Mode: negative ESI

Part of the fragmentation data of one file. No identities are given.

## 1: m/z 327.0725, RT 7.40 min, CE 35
**major** 193.0349
**moderate** 113.0240; 175.0244; 190.9282; 194.0383; 282.8523
**minor** 230.0099; 258.9156; 259.0137; 281.9705

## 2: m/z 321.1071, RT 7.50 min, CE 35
**major** 303.0721
**moderate** 304.0195

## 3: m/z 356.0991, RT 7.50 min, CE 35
**major** 194.0394
**minor** 150.0063; 194.9348; 194.9996

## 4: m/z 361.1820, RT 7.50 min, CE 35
**major** 113.0320; 209.9095; 272.0991; 287.0803; 301.0972; 301.1548; 322.9961; 324.9924; 343.1116; 343.1690

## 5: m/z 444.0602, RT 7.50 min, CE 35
**major** 324.0992; 346.0833; 383.1069
**moderate** 193.0499; 233.0616; 268.1042; 347.0866; 352.0657; 377.1767; 384.1101

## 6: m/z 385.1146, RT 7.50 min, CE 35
**major** 304.8039; 322.8145
**moderate** 113.0241; 175.0245; 209.0817; 305.0665; 305.9377; 316.8265; 321.8134; 324.9616

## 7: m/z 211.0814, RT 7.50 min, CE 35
**major** 149.0748; 151.0542
**moderate** 152.0578; 165.0689
**minor** 136.0294; 150.0783

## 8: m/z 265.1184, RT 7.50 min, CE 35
**major** 207.1070
**moderate** 163.0767; 208.1108
**minor** 97.0388; 101.0341; 221.1243

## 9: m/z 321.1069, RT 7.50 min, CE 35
**major** 303.0959
**moderate** 304.0990
**minor** 193.0478; 259.1060; 276.8957; 304.0797

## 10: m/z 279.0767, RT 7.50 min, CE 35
**major** 211.0823; 233.0664
**moderate** 146.0609; 234.0700
**minor** 128.0487; 151.0556; 212.0858; 219.0494; 232.8977; 262.0981

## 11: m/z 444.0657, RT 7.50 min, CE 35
**major** 233.0671; 324.1048; 346.0886; 383.1123
**moderate** 193.0555; 268.1097; 269.0941; 347.0922; 384.1158; 399.0778

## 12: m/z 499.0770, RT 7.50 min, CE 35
**major** 401.1082
**moderate** 172.9905; 216.9085; 298.0000; 379.1603; 379.9728; 401.0165; 402.1110; 453.0345; 463.9345

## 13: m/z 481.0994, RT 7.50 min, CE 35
**major** 305.0663
**moderate** 302.9154; 306.0697; 343.0667; 401.7634; 436.8489
**minor** 360.8364; 361.1504; 401.8673; 437.8549

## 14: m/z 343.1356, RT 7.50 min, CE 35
**major** 113.0343; 175.0406
**moderate** 95.0220; 167.0864; 193.0530
**minor** 114.0378; 167.0500; 176.0442; 283.1197; 325.1260

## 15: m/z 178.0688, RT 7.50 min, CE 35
**major** 134.0746
**minor** 57.0020; 111.0201; 129.0324; 135.0779; 151.0165; 153.0685

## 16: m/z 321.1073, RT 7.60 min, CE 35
**major** 303.0363
**moderate** 304.0188
**minor** 276.9044

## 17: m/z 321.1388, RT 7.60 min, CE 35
**major** 303.0541
**moderate** 304.0257

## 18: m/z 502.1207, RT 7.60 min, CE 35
**major** 351.0562
**moderate** 352.0596
**minor** 325.0458; 412.0285; 434.8732; 457.0922; 483.9261; 485.0700

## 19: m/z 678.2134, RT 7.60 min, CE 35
**major** 321.1060
**moderate** 303.0956; 322.1092; 356.0985
**minor** 259.1058; 280.0278; 304.0983; 501.0755; 502.0818; 502.1136

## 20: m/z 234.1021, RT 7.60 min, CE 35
**major** 105.0468
**minor** 103.0309; 106.0502; 128.0464; 176.9963; 191.0996

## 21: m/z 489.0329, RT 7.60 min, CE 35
**major** 294.9738; 312.9996; 368.7883; 369.0823; 370.0776; 390.7742
**moderate** 193.0503; 313.9965; 391.7658; 392.0596

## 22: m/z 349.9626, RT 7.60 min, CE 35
**major** 230.0125
**moderate** 231.0159
**minor** 182.0277; 252.8422; 261.9846; 269.0595; 320.1222; 325.0867; 332.1248

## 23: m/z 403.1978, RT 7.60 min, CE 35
**major** 260.8728; 385.1861
**moderate** 175.0244; 195.9130; 227.9968; 322.7755; 335.9465; 343.1755; 358.9758; 386.1896

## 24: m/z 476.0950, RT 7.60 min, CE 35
**major** 356.1340
**moderate** 194.0664; 314.0267; 357.1376; 430.0648; 458.0914
**minor** 195.0700; 290.1441; 321.1393; 439.0639

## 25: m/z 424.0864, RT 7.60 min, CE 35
**major** 216.0273; 356.0983
**moderate** 357.1015; 378.0802
**minor** 194.0453; 217.0308; 377.9912; 388.0126

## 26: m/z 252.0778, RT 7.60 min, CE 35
**major** 124.0178
**minor** 125.0214; 190.0348

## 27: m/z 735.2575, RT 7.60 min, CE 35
**major** 356.1351
**moderate** 357.1386; 573.1888
**minor** 216.0514; 555.1770; 574.1922

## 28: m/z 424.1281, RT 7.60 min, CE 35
**major** 216.0501; 356.1338
**moderate** 357.1374; 378.1179; 388.0511
**minor** 194.0661; 217.0539; 389.0546

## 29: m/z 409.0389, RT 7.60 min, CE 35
**major** 366.0304
**moderate** 208.9630; 232.8741; 281.9526; 311.0703; 329.9599; 365.9978; 372.9608
**minor** 233.0448; 391.9751

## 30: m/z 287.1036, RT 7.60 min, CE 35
**major** 141.0315; 185.0619
**moderate** 145.0657; 211.0801
**minor** 101.0352; 111.0181; 142.0350; 163.0779; 186.0654; 243.1095

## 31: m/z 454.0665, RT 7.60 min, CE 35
**major** 356.0982; 409.0094
**moderate** 357.1016; 411.0253
**minor** 216.0270; 257.9707; 321.1064; 355.0883; 407.9997; 418.0053

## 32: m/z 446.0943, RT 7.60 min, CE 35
**major** 356.0982
**moderate** 283.9414; 357.1014; 410.0167
**minor** 247.9646; 270.0438; 284.9451; 356.9059; 400.0627; 409.0093

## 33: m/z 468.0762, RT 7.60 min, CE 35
**major** 216.0273
**moderate** 217.0308; 356.0982; 378.0801
**minor** 198.0165; 305.9232; 357.1022; 378.8875; 421.0314; 424.0856

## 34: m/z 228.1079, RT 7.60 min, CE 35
**major** 74.0300; 81.0405; 109.0744; 166.1013; 210.0954
**moderate** 100.0117; 148.0891; 153.0685; 184.1137; 211.0991

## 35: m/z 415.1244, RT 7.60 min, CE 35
**major** 175.0381; 239.0755; 249.0820; 289.0803; 356.1289
**moderate** 113.0317; 193.0504; 221.0632; 370.0258; 397.1118

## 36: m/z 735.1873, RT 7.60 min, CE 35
**major** 356.0980
**moderate** 357.1010; 573.1328
**minor** 216.0270; 376.0642; 377.0675; 410.0166; 555.1212; 574.1350

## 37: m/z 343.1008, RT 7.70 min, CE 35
**major** 113.0618; 167.0270; 174.9686
**minor** 131.1192; 167.9618; 167.9981; 193.0146

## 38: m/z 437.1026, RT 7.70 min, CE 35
**major** 172.9909; 301.9034; 392.9782
**moderate** 242.0124; 247.8383; 316.9620; 399.9577; 400.9611; 401.9554; 418.9607

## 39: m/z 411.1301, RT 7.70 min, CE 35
**major** 343.1358
**moderate** 344.1395; 366.0486
**minor** 175.0415; 235.0825; 282.0025; 319.1700; 365.0178; 365.0834; 367.0691

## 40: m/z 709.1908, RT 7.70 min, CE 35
**major** 364.9654
**moderate** 365.9364
**minor** 540.9685; 540.9770

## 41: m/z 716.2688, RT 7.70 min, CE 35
**major** 290.0874; 570.7197; 583.7274; 694.2722; 694.7738
**moderate** 571.2211; 584.2293; 685.2666; 685.7689; 695.2749

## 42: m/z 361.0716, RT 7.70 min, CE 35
**major** 318.0305
**moderate** 241.1191; 242.0126; 263.1035; 274.0408; 303.1081; 313.9651; 314.9682; 315.9597; 332.9785

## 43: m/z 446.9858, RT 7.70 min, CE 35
**major** 317.9421
**moderate** 318.9449
**minor** 400.0204

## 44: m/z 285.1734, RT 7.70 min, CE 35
**major** 145.0760; 267.1606
**moderate** 127.0637; 268.1640
**minor** 128.0478; 179.1365; 197.1489; 223.1668; 241.1791; 268.1449

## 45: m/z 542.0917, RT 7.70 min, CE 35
**major** 230.0125; 366.9060; 413.9975
**moderate** 231.0160; 367.1029; 413.8940; 461.6997; 462.7068; 496.0783
**minor** 369.0823

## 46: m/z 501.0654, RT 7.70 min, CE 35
**major** 188.9860; 380.8227
**moderate** 172.9911; 371.0708; 372.8670; 372.9707; 410.0203; 420.8838; 421.7516; 442.0269

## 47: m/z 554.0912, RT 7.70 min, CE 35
**major** 242.0124
**moderate** 243.0159
**minor** 162.0556; 216.9088; 263.1034; 325.9033; 412.7597; 424.9870; 425.0794; 508.1044

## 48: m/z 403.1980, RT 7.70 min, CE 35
**major** 260.8730; 335.0372; 385.1863
**moderate** 175.0244; 253.9626; 273.9219; 282.9891; 335.9467; 343.1760; 367.9806

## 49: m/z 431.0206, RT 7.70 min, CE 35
**major** 247.9843; 301.9781
**moderate** 182.0277; 230.0125; 311.0704; 393.9928; 394.9946
**minor** 248.9878; 254.8562; 395.9924

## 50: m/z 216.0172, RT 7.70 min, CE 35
**major** 136.0524
**moderate** 95.9844
**minor** 96.9685; 137.0560

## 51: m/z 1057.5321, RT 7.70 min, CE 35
**major** 766.4093
**moderate** 736.3964; 767.4128; 792.4276; 1013.5359
**minor** 633.3243; 737.3998; 793.4311; 1014.5392; 1039.5179

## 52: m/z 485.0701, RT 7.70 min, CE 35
**major** 172.9910; 355.8958
**moderate** 273.8850; 365.9676
**minor** 173.9946; 254.8561; 334.8131; 354.8885; 365.9274; 440.9437

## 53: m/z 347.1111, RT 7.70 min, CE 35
**major** 179.0759
**moderate** 180.0798; 280.0563; 303.1021; 329.1203
**minor** 113.0364; 160.8588; 302.0408; 310.9371; 330.1244

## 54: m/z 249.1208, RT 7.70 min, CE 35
**major** 85.0364; 113.0339; 231.1083
**moderate** 75.0147; 95.0217; 129.0304; 157.0280; 180.9287; 187.1142; 189.0937

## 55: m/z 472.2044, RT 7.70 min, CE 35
**major** 300.1398; 343.1494; 404.1963
**moderate** 301.1432; 385.1999; 405.1997; 411.1817; 427.0964; 429.1936; 454.1912

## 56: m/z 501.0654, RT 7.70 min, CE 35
**major** 188.9860; 380.8227
**moderate** 172.9910; 236.8667; 253.9578; 381.0374; 402.8043; 404.0594; 421.7518; 442.0265

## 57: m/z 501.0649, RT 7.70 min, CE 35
**major** 188.9859
**moderate** 371.8614; 372.8667; 372.9705; 380.8226; 404.0597; 410.0199; 420.8839; 421.7517; 456.0266

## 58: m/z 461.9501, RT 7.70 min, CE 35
**major** 332.9066
**moderate** 333.9121
**minor** 395.0227

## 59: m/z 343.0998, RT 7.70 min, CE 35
**major** 113.0351; 167.0508; 175.0413
**moderate** 168.0547
**minor** 95.0232; 114.0386; 123.0568; 152.0259; 176.0453; 193.0538

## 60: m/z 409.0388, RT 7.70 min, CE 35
**major** 281.9526; 311.0705; 365.9976; 366.0303
**moderate** 181.9759; 208.9630; 227.9602; 279.9381; 279.9577; 391.9763

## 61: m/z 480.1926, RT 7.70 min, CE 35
**major** 175.0376; 243.0855; 304.1439; 436.0454
**moderate** 302.0353; 303.0873; 313.0824; 412.0553; 412.1283; 462.1795

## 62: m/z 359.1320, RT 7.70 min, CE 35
**major** 113.0342; 175.0406
**moderate** 95.0220; 183.0828; 227.0769; 289.0832; 291.9103; 314.0547; 322.9980; 341.1191

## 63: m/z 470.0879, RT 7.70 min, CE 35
**major** 294.0548
**moderate** 295.0580; 349.9616; 426.8706
**minor** 198.0224; 216.9089; 294.9198; 325.9029; 340.9268; 341.9194

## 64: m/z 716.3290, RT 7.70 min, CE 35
**major** 290.1099; 570.7670; 583.7759; 694.3302; 694.8320
**moderate** 571.2682; 584.2779; 685.3246; 685.8252; 695.3339

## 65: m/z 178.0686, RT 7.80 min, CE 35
**major** 134.0129
**moderate** 134.9804
**minor** 133.1931

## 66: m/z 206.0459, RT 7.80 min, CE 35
**major** 161.9430
**minor** 161.0559; 163.0436; 163.0823

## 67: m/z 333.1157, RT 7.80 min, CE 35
**major** 113.0361; 193.0547; 289.1267; 289.1457
**moderate** 113.0725; 157.0666; 175.0424; 290.1305; 305.1231; 306.0009

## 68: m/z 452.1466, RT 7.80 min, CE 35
**major** 188.0349; 333.0522
**moderate** 144.0451; 263.1027; 330.8415; 332.8365; 360.8737; 413.9823; 433.1363; 434.1383

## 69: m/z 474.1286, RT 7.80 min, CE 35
**major** 144.0451; 188.0349
**moderate** 188.9860; 263.1035; 299.1029; 332.9067; 374.8053; 376.8012; 435.9351; 437.9319

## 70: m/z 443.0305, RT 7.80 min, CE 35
**major** 274.9721
**moderate** 154.9552; 230.9781; 256.9602; 275.9745; 357.1128; 397.0197; 398.0260; 399.0360; 425.0177

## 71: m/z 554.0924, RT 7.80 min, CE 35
**major** 242.0125; 425.0786
**moderate** 242.0495; 243.0158; 263.1034; 412.7602; 424.9887; 426.0824; 509.9275; 535.8985

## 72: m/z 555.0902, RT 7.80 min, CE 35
**major** 188.9996; 379.0414
**moderate** 380.0448; 387.0321
**minor** 190.0027; 210.9835; 325.0263; 343.0947; 365.0782; 458.1205

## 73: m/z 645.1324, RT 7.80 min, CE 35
**major** 311.0703; 380.8225; 565.6765
**moderate** 182.0279; 260.8731; 312.0731; 333.0529; 413.9823; 525.6843; 565.0440

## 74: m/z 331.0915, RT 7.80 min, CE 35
**major** 232.8741; 263.1035
**moderate** 264.1069; 312.8301
**minor** 250.8848

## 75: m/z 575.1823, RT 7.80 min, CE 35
**major** 182.0277; 311.0703; 558.1204
**moderate** 260.8729; 312.0733; 399.0173; 439.8168; 441.0629; 540.1098; 556.8749

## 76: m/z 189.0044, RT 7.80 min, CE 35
**major** 80.9727; 109.0397
**moderate** 79.9649; 138.9838
**minor** 96.9691; 110.0431; 144.9367; 146.0749; 160.0555

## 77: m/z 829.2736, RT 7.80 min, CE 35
**major** 565.1610
**moderate** 547.1505; 566.1633
**minor** 263.1034; 429.1087; 430.0903; 447.1193; 529.1400; 548.1537; 812.2453

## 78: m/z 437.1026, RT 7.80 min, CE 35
**major** 172.9909; 301.9034
**moderate** 242.0124; 279.9145; 302.9057; 391.0821; 392.9783; 401.9441; 418.9611
**minor** 263.1032

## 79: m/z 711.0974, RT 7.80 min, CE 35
**major** 446.9846
**moderate** 317.9420; 396.7870; 447.9871
**minor** 424.1977; 445.9803; 532.0705; 565.1613; 612.8852; 613.8362

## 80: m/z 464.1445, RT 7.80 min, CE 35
**major** 263.1034
**moderate** 145.0615; 178.0506; 264.1069
**minor** 245.0929; 287.9028; 325.9031; 334.9007; 335.9150; 446.1339

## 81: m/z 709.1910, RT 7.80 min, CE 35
**major** 365.0849
**moderate** 366.0886
**minor** 343.1013; 541.1330

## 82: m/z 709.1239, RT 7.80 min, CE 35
**major** 365.0481
**moderate** 366.0513
**minor** 343.0662; 541.0800

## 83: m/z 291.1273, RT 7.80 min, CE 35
**major** 127.0639; 247.1328
**moderate** 109.0517; 119.0621; 128.0481; 141.0809; 163.0587; 185.0749; 248.1366
**minor** 247.9180

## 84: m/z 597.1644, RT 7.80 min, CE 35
**major** 263.1034; 333.0522
**moderate** 182.0277; 204.0096; 334.0554; 414.1278
**minor** 264.1069; 311.0704; 468.1098; 486.8313

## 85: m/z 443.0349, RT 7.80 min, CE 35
**major** 274.9771
**moderate** 154.9603; 230.9832; 256.9653; 275.9795; 397.0247; 398.0288; 399.0399; 425.0228
**minor** 212.9712

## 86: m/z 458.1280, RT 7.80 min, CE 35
**major** 339.1121; 371.0870
**moderate** 372.0901
**minor** 189.0061; 291.0229; 337.0960; 340.1155; 423.0488; 439.2262; 440.2290

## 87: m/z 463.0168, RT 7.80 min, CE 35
**major** 286.9835; 445.1358
**moderate** 287.9866; 294.9728; 343.0666; 365.0485; 416.9901
**minor** 178.9624; 232.9731; 446.1390

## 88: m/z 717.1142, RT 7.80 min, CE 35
**major** 383.0527; 453.0017
**moderate** 333.0525; 402.8042; 454.0050; 581.9794; 588.7697; 672.0492; 673.0527; 699.0365

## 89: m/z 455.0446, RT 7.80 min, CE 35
**major** 365.0483
**moderate** 189.0163; 279.0116; 366.0517; 383.0588
**minor** 193.0347; 207.0266; 287.0015; 343.0666; 386.8579

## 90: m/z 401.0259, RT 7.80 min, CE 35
**major** 365.0484
**moderate** 224.9929; 366.0518
**minor** 225.0762; 313.0949; 357.0283; 357.0851

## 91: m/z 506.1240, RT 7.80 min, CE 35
**major** 242.0124; 329.9596
**moderate** 241.1191; 243.0162; 263.1032; 316.0348; 330.9631; 425.7413; 447.8769
**minor** 218.9043

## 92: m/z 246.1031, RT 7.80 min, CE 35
**major** 117.0477
**moderate** 84.0522; 189.0031
**minor** 118.0513; 179.0484; 202.9750

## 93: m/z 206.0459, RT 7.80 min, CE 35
**major** 162.0070
**minor** 162.9842

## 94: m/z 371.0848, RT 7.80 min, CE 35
**major** 195.0518
**moderate** 196.0557
**minor** 180.0283; 258.9916; 312.0908

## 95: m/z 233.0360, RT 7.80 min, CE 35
**major** 153.0712
**moderate** 96.9704; 123.0579; 154.0748; 206.0666
**minor** 105.0490; 121.0421; 135.0591; 151.0555; 160.9343

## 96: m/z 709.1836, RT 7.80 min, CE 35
**major** 365.0776
**moderate** 366.0813
**minor** 343.0940; 541.1254

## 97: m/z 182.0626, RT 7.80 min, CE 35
**major** 81.0415; 138.0684
**moderate** 59.0186; 71.0198; 100.0127; 101.0332; 121.0402; 163.0759
**minor** 89.0321; 139.0719

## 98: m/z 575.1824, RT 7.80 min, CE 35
**major** 182.0277; 311.0704
**moderate** 216.9090; 260.8730; 312.0736; 454.9867; 558.1203
**minor** 436.9049; 439.8167; 445.8849

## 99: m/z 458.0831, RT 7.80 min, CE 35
**major** 339.0779; 371.0500
**moderate** 372.0530; 439.1824
**minor** 188.9855; 337.0619; 340.0811; 389.9221; 440.1860

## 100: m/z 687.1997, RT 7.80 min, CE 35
**major** 343.0938
**moderate** 344.0970; 576.1814
**minor** 365.0784; 492.1268; 509.1345; 510.1388; 511.1404; 627.0798
